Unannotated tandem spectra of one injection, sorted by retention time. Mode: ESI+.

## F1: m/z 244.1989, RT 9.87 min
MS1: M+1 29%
mass/charge | 55.059 | 69.070 | 76.048 | 77.041 | 78.024 | 81.069 | 83.092 | 125.104 | 133.962 | 135.084
Height | 0.50 | 1.00 | 0.50 | 0.50 | 0.50 | 0.50 | 1.00 | 1.00 | 1.00 | 1.00

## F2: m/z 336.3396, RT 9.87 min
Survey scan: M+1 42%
mass/charge | 100.068 | 109.104 | 109.924 | 114.928 | 127.130 | 130.914 | 132.933 | 136.855 | 139.002 | 184.971
Height | 0.50 | 1.00 | 0.50 | 0.50 | 0.50 | 0.50 | 0.50 | 0.50 | 1.00 | 1.00

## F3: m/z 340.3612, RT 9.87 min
mass/charge | 44.053 | 50.953 | 83.083 | 107.965 | 109.104 | 131.052 | 223.985 | 250.995 | 273.335 | 280.289
Height | 1.00 | 1.00 | 1.00 | 0.50 | 0.50 | 1.00 | 1.00 | 1.00 | 1.00 | 1.00

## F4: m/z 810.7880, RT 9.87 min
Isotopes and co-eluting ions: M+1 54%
mass/charge | 41.973 | 155.023 | 194.242 | 386.138 | 476.131 | 523.498 | 537.523 | 551.546 | 565.536 | 810.782
Height | 0.50 | 0.50 | 0.50 | 0.50 | 0.50 | 1.00 | 1.00 | 0.75 | 0.75 | 0.75

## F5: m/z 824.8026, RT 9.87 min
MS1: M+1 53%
mass/charge | 77.067 | 99.971 | 138.064 | 155.068 | 175.188 | 551.530 | 565.539 | 587.938 | 717.812 | 824.792
Height | 0.22 | 0.22 | 0.22 | 0.22 | 0.22 | 1.00 | 0.33 | 0.33 | 0.33 | 0.43

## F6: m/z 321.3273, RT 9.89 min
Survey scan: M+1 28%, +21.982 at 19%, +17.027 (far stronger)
mass/charge | 47.984 | 62.081 | 69.069 | 87.044 | 95.084 | 105.058 | 107.862 | 109.074 | 111.136 | 119.050
Height | 1.00 | 1.00 | 1.00 | 1.00 | 1.00 | 0.50 | 0.50 | 0.50 | 0.50 | 0.50

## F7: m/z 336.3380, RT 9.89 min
mass/charge | 71.088 | 81.073 | 86.099 | 104.109 | 114.096 | 115.039 | 115.879 | 116.055 | 157.055 | 262.060
Height | 1.00 | 1.00 | 1.00 | 1.00 | 0.50 | 0.50 | 0.50 | 0.50 | 1.00 | 1.00

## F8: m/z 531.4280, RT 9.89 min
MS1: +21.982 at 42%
mass/charge | 57.074 | 68.999 | 71.087 | 73.032 | 85.103 | 87.118 | 97.105 | 105.005 | 123.013 | 345.219
Height | 0.11 | 0.07 | 0.11 | 0.20 | 0.14 | 0.07 | 0.14 | 1.00 | 0.11 | 0.18

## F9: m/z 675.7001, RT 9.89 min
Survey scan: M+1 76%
mass/charge | 189.856 | 199.233 | 207.983 | 225.074 | 225.234 | 241.121 | 338.349 | 413.287 | 422.966 | 610.554
Height | 0.30 | 0.15 | 0.30 | 0.15 | 0.15 | 0.30 | 1.00 | 0.30 | 0.30 | 0.30

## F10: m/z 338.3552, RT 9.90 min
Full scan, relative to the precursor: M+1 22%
mass/charge | 57.071 | 67.054 | 69.071 | 71.088 | 81.073 | 83.087 | 95.086 | 97.103 | 114.098 | 135.123
Height | 0.48 | 0.35 | 0.88 | 0.45 | 0.47 | 1.00 | 0.54 | 0.64 | 0.34 | 0.33

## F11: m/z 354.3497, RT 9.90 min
mass/charge | 69.070 | 97.103 | 109.107 | 121.109 | 139.112 | 163.104 | 182.083 | 285.909 | 340.921 | 341.926
Height | 0.16 | 0.16 | 0.16 | 0.16 | 0.16 | 0.16 | 0.16 | 1.00 | 0.33 | 0.41

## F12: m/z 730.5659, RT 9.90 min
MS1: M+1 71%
mass/charge | 149.871 | 154.110 | 184.079 | 245.090 | 297.742 | 350.834 | 415.751 | 431.121 | 632.821 | 730.576
Height | 0.31 | 0.31 | 0.98 | 0.31 | 0.31 | 0.31 | 0.31 | 0.31 | 0.31 | 1.00

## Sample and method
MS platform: ABI Sciex 6600 TripleTOF
Run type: pooled QC
This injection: treatment: quality control; chromatography: Reversed phase; ACQUITY UPLC BEH Amide (100 x 2.1mm,1.7um); material: Breast cancer cells; sample source: MCF-7 cell
Data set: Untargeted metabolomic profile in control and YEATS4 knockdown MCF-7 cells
